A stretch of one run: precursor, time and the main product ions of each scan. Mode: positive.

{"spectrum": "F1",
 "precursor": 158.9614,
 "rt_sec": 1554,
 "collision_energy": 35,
 "mass_to_charge": [97.0866,107.0602,115.0527,117.0673,118.0590,129.1053],
 "h": [100,6,19,24,8,7]}

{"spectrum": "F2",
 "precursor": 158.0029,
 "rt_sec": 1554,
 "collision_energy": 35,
 "mass_to_charge": [107.0556,117.0772],
 "h": [27,100]}

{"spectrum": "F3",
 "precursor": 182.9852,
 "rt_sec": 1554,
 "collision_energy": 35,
 "mass_to_charge": [139.1282,142.0327],
 "h": [7,100]}

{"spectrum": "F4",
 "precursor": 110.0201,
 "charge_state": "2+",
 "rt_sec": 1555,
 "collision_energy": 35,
 "mass_to_charge": [89.7494,98.4284],
 "h": [100,18]}

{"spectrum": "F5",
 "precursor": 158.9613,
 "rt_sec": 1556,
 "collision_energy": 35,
 "mass_to_charge": [97.0713,101.1043,107.0709,115.0050,117.0375,118.0289,129.0967],
 "h": [100,3,7,18,23,8,8]}

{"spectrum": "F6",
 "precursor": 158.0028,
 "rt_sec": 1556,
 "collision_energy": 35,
 "mass_to_charge": [107.0231,117.0419],
 "h": [27,100]}

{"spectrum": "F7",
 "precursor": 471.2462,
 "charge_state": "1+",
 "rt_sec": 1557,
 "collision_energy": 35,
 "mass_to_charge": [177.0305,218.0341,219.9206,384.0865,429.4181,430.0724,446.4974,447.2393,447.8490],
 "h": [11,59,3,10,12,100,9,11,15]}

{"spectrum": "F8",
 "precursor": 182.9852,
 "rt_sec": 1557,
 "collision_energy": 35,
 "mass_to_charge": [139.1416,142.0198],
 "h": [7,100]}

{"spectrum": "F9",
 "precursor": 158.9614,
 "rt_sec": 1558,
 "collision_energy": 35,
 "mass_to_charge": [97.0576,107.0156,115.0247,117.0216,118.0749,128.9938],
 "h": [100,6,20,22,8,8]}

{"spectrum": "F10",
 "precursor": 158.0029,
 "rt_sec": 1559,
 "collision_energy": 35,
 "mass_to_charge": [107.0283,117.0322],
 "h": [26,100]}

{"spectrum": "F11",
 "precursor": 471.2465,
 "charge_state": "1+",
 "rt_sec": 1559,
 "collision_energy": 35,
 "mass_to_charge": [177.0036,217.9215,220.0578,384.1299,429.3843,429.9990,446.3733,447.0001,447.7177],
 "h": [12,63,5,7,15,100,5,11,29]}

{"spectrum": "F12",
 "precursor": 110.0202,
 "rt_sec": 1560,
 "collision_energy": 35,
 "mass_to_charge": [66.0639,82.0741,91.0682,104.8872],
 "h": [100,90,32,53]}

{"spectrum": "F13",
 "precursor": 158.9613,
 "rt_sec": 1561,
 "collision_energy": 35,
 "mass_to_charge": [97.0374,107.0124,114.9703,117.0368,118.0105,129.0818],
 "h": [100,6,19,28,9,8]}

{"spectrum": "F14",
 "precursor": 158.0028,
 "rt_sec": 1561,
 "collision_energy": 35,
 "mass_to_charge": [107.0542,117.0170],
 "h": [27,100]}

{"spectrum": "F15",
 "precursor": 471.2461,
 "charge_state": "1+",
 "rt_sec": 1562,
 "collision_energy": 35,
 "mass_to_charge": [176.9701,218.0277,220.0461,384.0161,430.0378,446.0768,447.1853,447.8818],
 "h": [12,57,3,4,100,7,12,8]}

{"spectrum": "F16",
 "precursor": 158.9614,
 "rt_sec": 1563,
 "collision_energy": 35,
 "mass_to_charge": [97.0109,101.0001,107.0489,114.9924,117.0068,117.9818,128.9865],
 "h": [100,3,5,18,19,8,8]}

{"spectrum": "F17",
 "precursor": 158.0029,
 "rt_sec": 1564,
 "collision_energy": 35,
 "mass_to_charge": [107.0428,117.0462],
 "h": [29,100]}

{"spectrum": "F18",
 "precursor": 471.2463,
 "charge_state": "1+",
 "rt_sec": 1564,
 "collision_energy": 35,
 "mass_to_charge": [177.0782,217.9637,384.1789,429.9304,446.6938],
 "h": [9,61,5,100,7]}

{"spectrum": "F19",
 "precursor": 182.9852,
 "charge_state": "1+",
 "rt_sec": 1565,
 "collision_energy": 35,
 "mass_to_charge": [123.0989,138.9957,142.0317],
 "h": [3,8,100]}

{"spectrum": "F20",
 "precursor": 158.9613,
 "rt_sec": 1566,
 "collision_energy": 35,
 "mass_to_charge": [97.0380,101.0197,107.0183,115.0008,117.0522,118.0090,129.0120],
 "h": [100,3,8,17,31,8,8]}

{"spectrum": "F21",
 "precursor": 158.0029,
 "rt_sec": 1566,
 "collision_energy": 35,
 "mass_to_charge": [107.0663,117.0321],
 "h": [28,100]}

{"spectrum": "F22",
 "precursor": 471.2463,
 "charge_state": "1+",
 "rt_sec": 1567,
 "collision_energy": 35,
 "mass_to_charge": [177.0399,194.9928,218.0252,243.1167,384.1818,415.3738,429.9743,445.8642,446.9467,447.6922],
 "h": [11,3,64,3,7,6,100,5,10,22]}

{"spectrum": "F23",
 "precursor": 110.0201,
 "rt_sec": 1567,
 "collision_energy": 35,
 "mass_to_charge": [89.6214,98.4879],
 "h": [100,23]}

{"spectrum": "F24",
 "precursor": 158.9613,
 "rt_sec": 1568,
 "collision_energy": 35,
 "mass_to_charge": [97.0215,107.0709,115.0450,117.0356,118.0185,129.0717],
 "h": [100,5,17,20,7,8]}

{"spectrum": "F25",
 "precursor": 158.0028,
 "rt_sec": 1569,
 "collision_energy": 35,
 "mass_to_charge": [107.0265,117.0721],
 "h": [26,100]}

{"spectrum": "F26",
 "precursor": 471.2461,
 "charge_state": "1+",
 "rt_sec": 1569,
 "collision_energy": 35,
 "mass_to_charge": [176.9904,195.0499,217.9285,248.0027,384.1006,415.2580,424.9901,429.9324,446.2437,447.4836],
 "h": [12,4,56,3,6,3,4,100,7,25]}

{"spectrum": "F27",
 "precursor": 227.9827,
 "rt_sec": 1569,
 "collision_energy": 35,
 "mass_to_charge": [186.9703],
 "h": [100]}

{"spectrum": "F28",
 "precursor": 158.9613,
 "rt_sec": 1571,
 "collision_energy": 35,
 "mass_to_charge": [97.0323,101.0473,107.1214,114.9535,116.9993,118.0689,129.1062],
 "h": [100,3,3,19,12,8,8]}

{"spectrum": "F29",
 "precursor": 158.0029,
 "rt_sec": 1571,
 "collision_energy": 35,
 "mass_to_charge": [107.0774,117.0252],
 "h": [25,100]}

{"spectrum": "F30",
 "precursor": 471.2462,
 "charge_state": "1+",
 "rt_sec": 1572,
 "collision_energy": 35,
 "mass_to_charge": [177.0171,217.9717,219.9697,234.0539,384.1639,415.2995,429.9559,446.3043,447.0588,447.7973],
 "h": [14,57,4,4,6,4,100,4,11,15]}

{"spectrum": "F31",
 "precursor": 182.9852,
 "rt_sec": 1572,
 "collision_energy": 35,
 "mass_to_charge": [139.0393,142.0042],
 "h": [7,100]}

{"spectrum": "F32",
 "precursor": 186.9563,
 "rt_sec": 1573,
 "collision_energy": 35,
 "mass_to_charge": [97.0644,114.9924,125.0161,129.0078,142.0698,143.0261,145.9700,147.0057,163.8725],
 "h": [17,29,24,9,4,19,100,4,8]}

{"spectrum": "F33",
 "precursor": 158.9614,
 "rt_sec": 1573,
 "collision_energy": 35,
 "mass_to_charge": [97.0790,107.1218,114.9348,117.0385,118.0089,129.0127],
 "h": [100,5,19,20,8,7]}

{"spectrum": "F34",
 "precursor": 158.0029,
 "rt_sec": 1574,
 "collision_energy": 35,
 "mass_to_charge": [107.0738,117.0317],
 "h": [26,100]}

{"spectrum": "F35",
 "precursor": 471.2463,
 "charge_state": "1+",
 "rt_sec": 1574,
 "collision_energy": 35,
 "mass_to_charge": [177.0251,194.9662,218.0220,220.1006,247.7496,384.2469,429.9070,445.9924,447.2169,447.8927],
 "h": [11,4,59,4,3,5,100,5,21,6]}

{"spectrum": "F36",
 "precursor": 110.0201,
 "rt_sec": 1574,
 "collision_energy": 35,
 "mass_to_charge": [78.0984,79.9887,80.9476,105.0532,108.1095],
 "h": [93,100,43,68,55]}

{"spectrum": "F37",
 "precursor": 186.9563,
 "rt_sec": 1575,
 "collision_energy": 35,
 "mass_to_charge": [97.0620,114.9893,124.9833,129.0584,142.1856,143.0420,145.9980,147.0519,163.8996],
 "h": [16,27,23,8,5,20,100,4,8]}

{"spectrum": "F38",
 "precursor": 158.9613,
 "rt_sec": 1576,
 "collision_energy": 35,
 "mass_to_charge": [97.0346,101.0013,107.0333,114.9891,117.0365,118.0145,129.0461],
 "h": [100,3,8,18,25,8,8]}

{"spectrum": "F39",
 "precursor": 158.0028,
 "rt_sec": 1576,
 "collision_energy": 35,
 "mass_to_charge": [107.0301,117.0345],
 "h": [26,100]}

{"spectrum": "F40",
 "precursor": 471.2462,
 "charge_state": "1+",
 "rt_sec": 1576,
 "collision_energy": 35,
 "mass_to_charge": [176.9429,195.0403,217.9728,384.0291,415.1426,429.9895,446.5489,447.4576],
 "h": [12,3,62,5,4,100,7,27]}

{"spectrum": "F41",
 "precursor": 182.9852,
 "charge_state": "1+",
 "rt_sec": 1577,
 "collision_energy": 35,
 "mass_to_charge": [139.0046,141.9937],
 "h": [7,100]}

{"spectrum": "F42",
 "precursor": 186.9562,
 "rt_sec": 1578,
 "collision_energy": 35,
 "mass_to_charge": [97.0578,115.0172,124.9567,128.9674,143.0054,145.9767,147.0931,163.9363],
 "h": [17,29,22,8,19,100,5,9]}

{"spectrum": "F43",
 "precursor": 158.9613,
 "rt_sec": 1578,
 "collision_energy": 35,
 "mass_to_charge": [97.0498,100.9705,107.0802,114.9418,117.0686,118.1068,129.0766],
 "h": [100,3,6,19,21,8,8]}

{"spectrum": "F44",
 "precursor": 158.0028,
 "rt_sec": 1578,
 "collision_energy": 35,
 "mass_to_charge": [107.0703,117.0045],
 "h": [26,100]}

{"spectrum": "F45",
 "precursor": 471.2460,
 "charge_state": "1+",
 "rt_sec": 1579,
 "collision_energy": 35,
 "mass_to_charge": [177.0705,195.0385,218.0352,229.0560,384.1251,424.9378,429.9543,447.0697,447.8109],
 "h": [10,3,66,3,5,3,100,15,9]}

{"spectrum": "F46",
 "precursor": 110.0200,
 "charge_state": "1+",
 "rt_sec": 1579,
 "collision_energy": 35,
 "mass_to_charge": [69.0337,82.0383,104.8906,106.9160,108.0928],
 "h": [41,19,26,66,100]}

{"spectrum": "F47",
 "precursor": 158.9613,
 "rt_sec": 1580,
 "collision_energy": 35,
 "mass_to_charge": [97.0430,107.0562,114.9925,117.0310,118.0072,129.0961],
 "h": [100,7,17,25,8,8]}

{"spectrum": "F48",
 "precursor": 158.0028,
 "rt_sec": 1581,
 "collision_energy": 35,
 "mass_to_charge": [107.0192,117.0765],
 "h": [26,100]}

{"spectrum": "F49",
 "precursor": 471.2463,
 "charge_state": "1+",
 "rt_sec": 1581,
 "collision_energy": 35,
 "mass_to_charge": [177.0042,194.9383,218.0184,220.0281,233.9539,247.8061,261.7982,384.1951,415.1688,430.1886,446.4830,456.2061],
 "h": [15,4,83,5,3,4,5,7,5,100,8,3]}

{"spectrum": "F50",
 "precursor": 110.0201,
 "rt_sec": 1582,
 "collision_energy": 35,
 "mass_to_charge": [94.1041,104.9584,108.1298],
 "h": [78,68,100]}

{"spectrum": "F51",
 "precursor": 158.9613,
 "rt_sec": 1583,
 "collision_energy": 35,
 "mass_to_charge": [97.0384,100.9862,107.1130,115.0508,116.9981,118.0598,129.0097],
 "h": [100,3,5,21,17,8,8]}

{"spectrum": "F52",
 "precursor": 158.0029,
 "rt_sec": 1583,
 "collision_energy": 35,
 "mass_to_charge": [107.0596,117.0625],
 "h": [28,100]}

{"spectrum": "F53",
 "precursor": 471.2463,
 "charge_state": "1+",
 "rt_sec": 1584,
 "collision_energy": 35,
 "mass_to_charge": [177.0812,217.9430,233.8899,384.0734,429.9558,447.5121],
 "h": [11,65,4,8,100,19]}

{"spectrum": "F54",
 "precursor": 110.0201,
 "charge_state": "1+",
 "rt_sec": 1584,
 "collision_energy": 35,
 "mass_to_charge": [89.6913,98.4354],
 "h": [100,19]}

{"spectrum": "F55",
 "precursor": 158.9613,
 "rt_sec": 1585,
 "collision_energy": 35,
 "mass_to_charge": [97.0571,107.0372,114.9913,117.0587,118.0304,129.0779],
 "h": [100,6,19,23,8,8]}

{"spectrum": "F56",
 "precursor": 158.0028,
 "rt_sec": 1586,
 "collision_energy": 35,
 "mass_to_charge": [107.0537,117.0595],
 "h": [29,100]}

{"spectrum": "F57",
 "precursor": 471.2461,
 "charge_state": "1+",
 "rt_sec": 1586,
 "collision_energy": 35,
 "mass_to_charge": [177.0754,195.0361,217.9543,384.1375,430.0187,447.2166,447.8872],
 "h": [10,4,60,5,100,7,12]}

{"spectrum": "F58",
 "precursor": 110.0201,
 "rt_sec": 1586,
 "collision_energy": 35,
 "mass_to_charge": [66.0477,82.1125,103.1052,104.8626],
 "h": [41,39,45,100]}

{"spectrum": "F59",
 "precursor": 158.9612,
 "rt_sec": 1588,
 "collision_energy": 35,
 "mass_to_charge": [97.0239,101.0881,107.1252,115.1058,117.0181,118.1078,128.9860],
 "h": [100,3,4,18,15,9,8]}

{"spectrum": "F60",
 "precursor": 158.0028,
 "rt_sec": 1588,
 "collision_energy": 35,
 "mass_to_charge": [107.0573,117.0465],
 "h": [27,100]}

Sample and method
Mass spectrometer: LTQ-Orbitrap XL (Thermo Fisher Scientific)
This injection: blank injection
Title: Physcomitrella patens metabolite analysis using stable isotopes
